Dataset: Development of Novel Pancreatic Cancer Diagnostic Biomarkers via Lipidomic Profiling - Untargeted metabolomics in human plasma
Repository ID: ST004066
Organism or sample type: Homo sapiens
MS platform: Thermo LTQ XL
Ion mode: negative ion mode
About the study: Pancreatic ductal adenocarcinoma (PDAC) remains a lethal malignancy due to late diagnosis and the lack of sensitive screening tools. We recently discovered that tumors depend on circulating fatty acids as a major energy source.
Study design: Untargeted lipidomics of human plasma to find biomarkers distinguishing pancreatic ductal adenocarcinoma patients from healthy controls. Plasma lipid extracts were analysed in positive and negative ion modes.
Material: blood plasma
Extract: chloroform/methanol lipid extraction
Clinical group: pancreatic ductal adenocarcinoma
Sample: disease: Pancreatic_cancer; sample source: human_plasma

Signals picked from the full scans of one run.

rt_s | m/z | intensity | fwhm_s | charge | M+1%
604 | 215.164 | 4.7e4 | 10 | - | -
604 | 157.011 | 2.4e4 | 24 | - | -
611 | 102.957 | 6.1e4 | 58 | - | -
611 | 129.976 | 5.3e4 | 33 | - | -
611 | 174.956 | 2.8e4 | 32 | - | -
611 | 293.175 | 2.7e4 | 67 | - | -
611 | 327.289 | 2.6e4 | 69 | - | -
615 | 187.097 | 3.6e4 | 29 | - | -
616 | 215.160 | 4.6e4 | 14 | - | -
616 | 159.070 | 3.6e4 | 5 | - | -
619 | 158.978 | 2.1e4 | 12 | - | -
622 | 168.989 | 2.0e4 | 17 | - | -
622 | 91.004 | 1.9e4 | 6 | - | -
624 | 831.656 | 2.6e4 | 13 | 1 | 51
628 | 857.671 | 5.5e4 | 16 | 1 | 56
636 | 293.175 | 2.5e4 | 17 | - | -
637 | 201.149 | 6.2e4 | 150 | - | -
637 | 243.191 | 5.2e4 | 15 | - | -
637 | 215.160 | 4.8e4 | 16 | - | -
637 | 285.243 | 4.1e4 | 151 | - | -
637 | 271.227 | 4.1e4 | 23 | - | -
637 | 327.289 | 2.5e4 | 23 | - | -
637 | 341.305 | 2.2e4 | 8 | - | -
637 | 131.071 | 2.1e4 | 27 | - | -
637 | 159.102 | 3.8e4 | 13 | - | -
638 | 201.113 | 2.2e4 | 8 | - | -
639 | 229.180 | 6.3e4 | 155 | - | -
639 | 257.211 | 4.9e4 | 396 | - | -
639 | 313.274 | 2.9e4 | 19 | - | -
641 | 187.097 | 4.1e4 | 17 | - | -
648 | 243.196 | 4.6e4 | 14 | - | -
648 | 168.989 | 2.1e4 | 7 | - | -
648 | 139.007 | 2.4e4 | 9 | - | -
652 | 656.572 | 4.1e4 | 10 | - | -
652 | 666.601 | 3.5e4 | 10 | - | -
655 | 682.588 | 6.9e4 | 13 | 1 | 52
655 | 692.617 | 5.0e4 | 13 | - | -
662 | 187.097 | 3.3e4 | 9 | - | -
662 | 327.289 | 2.5e4 | 14 | - | -
667 | 159.102 | 3.3e4 | 51 | - | -
667 | 293.175 | 2.7e4 | 57 | - | -
668 | 215.164 | 4.7e4 | 40 | - | -
670 | 238.931 | 2.6e4 | 13 | - | -
670 | 243.191 | 4.7e4 | 53 | - | -
670 | 157.011 | 2.4e4 | 15 | - | -
672 | 158.978 | 2.9e4 | 9 | - | -
686 | 243.160 | 2.8e4 | 19 | - | -
692 | 215.159 | 4.3e4 | 17 | - | -
692 | 187.103 | 3.9e4 | 18 | - | -
701 | 158.998 | 3.9e4 | 11 | - | -
701 | 327.289 | 2.4e4 | 8 | - | -
729 | 158.978 | 3.8e4 | 12 | - | -
729 | 119.947 | 2.7e4 | 32 | - | -
729 | 104.954 | 3.1e4 | 52 | - | -
729 | 170.944 | 2.8e4 | 33 | - | -
729 | 316.946 | 2.5e4 | 8 | - | -
730 | 248.960 | 7.1e4 | 100 | - | -
730 | 238.931 | 3.8e4 | 49 | - | -
730 | 159.065 | 2.9e4 | 8 | - | -
730 | 146.966 | 2.7e4 | 23 | - | -
734 | 187.133 | 5.6e4 | 6 | - | -
735 | 159.063 | 2.6e4 | 7 | - | -
741 | 243.196 | 4.9e4 | 33 | - | -
741 | 215.165 | 4.8e4 | 54 | - | -
741 | 139.007 | 3.7e4 | 156 | - | -
741 | 327.289 | 3.3e4 | 40 | - | -
741 | 212.978 | 3.1e4 | 305 | - | -
749 | 159.064 | 2.9e4 | 9 | - | -
751 | 243.191 | 5.0e4 | 26 | - | -
751 | 299.258 | 3.6e4 | 150 | - | -
751 | 313.274 | 3.1e4 | 119 | - | -
755 | 187.103 | 3.5e4 | 11 | - | -
757 | 159.102 | 3.0e4 | 6 | - | -
760 | 215.165 | 4.5e4 | 270 | - | -
764 | 293.175 | 2.7e4 | 24 | - | -
768 | 187.133 | 5.5e4 | 21 | - | -
783 | 684.604 | 6.0e4 | 15 | - | -
783 | 694.632 | 3.0e4 | 10 | - | -
787 | 316.947 | 2.2e4 | 13 | - | -
795 | 158.978 | 3.4e4 | 42 | - | -
795 | 159.066 | 2.9e4 | 4 | - | -
799 | 146.966 | 2.3e4 | 21 | - | -
807 | 187.134 | 6.1e4 | 226 | - | -
810 | 159.062 | 2.5e4 | 3 | - | -
822 | 159.064 | 2.7e4 | 16 | - | -
851 | 158.978 | 3.4e4 | 10 | - | -
851 | 159.062 | 2.6e4 | 9 | - | -
862 | 313.274 | 3.0e4 | 53 | - | -
871 | 159.011 | 3.8e4 | 7 | - | -
879 | 159.013 | 3.7e4 | 10 | - | -
880 | 316.946 | 2.4e4 | 8 | - | -
895 | 313.274 | 2.8e4 | 22 | - | -
905 | 159.012 | 4.5e4 | 17 | - | -
911 | 316.947 | 2.4e4 | 6 | - | -
914 | 313.274 | 2.8e4 | 8 | - | -
940 | 226.965 | 3.0e4 | 14 | - | -
942 | 159.013 | 4.4e4 | 72 | - | -
942 | 316.947 | 2.8e4 | 6 | - | -
943 | 212.979 | 2.9e4 | 190 | - | -
974 | 313.274 | 2.9e4 | 77 | - | -
